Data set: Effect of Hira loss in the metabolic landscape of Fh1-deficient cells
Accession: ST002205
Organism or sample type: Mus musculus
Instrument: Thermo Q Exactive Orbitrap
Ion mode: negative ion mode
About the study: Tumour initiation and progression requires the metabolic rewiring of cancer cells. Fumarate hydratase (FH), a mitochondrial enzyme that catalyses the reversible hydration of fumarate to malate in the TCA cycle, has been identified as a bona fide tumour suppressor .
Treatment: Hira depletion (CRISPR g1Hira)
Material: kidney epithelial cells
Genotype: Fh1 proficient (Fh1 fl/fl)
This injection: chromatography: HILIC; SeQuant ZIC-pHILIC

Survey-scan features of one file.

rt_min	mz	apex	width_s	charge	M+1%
6.99	177.034	1.1e5	23	-	-
6.99	240.033	1.0e5	3	-	-
6.99	243.027	9.2e4	12	-	-
6.99	83.014	8.2e4	7	-	-
7.01	391.155	5.5e5	20	-	-
7.01	383.123	4.0e5	16	1	20
7.01	246.110	3.8e5	25	-	-
7.01	368.117	2.3e5	10	1	34
7.01	422.981	1.2e5	15	-	-
7.01	252.067	1.2e5	15	-	-
7.01	387.005	9.6e4	16	-	-
7.01	181.029	9.5e4	19	-	-
7.01	438.170	9.1e4	21	-	-
7.01	210.078	8.8e4	10	-	-
7.01	404.093	8.5e4	9	-	-
7.01	329.125	8.4e4	35	-	-
7.03	241.030	2.0e5	20	-	-
7.03	245.115	1.5e5	23	-	-
7.03	288.121	1.2e5	27	-	-
7.03	290.089	9.8e4	14	-	-
7.03	254.000	8.9e4	15	-	-
7.03	421.009	8.4e4	22	-	-
7.05	287.053	2.0e5	25	-	-
7.05	285.027	1.9e5	28	-	-
7.05	163.040	1.8e5	24	-	-
7.05	303.086	1.2e5	15	-	-
7.05	242.115	1.0e5	15	-	-
7.05	330.157	9.4e4	27	-	-
7.05	211.134	9.0e4	30	-	-
7.07	247.061	1.1e6	63	-	-
7.07	306.077	5.1e5	25	-	-
7.07	145.062	2.5e5	20	-	-
7.07	361.142	1.4e5	13	-	-
7.07	198.072	1.3e5	10	-	-
7.07	201.089	1.3e5	21	-	-
7.07	364.133	1.2e5	7	-	-
7.07	464.982	1.0e5	9	-	-
7.07	392.159	9.9e4	13	-	-
7.09	129.033	9.9e5	7	-	-
7.09	92.928	9.9e5	12	-	-
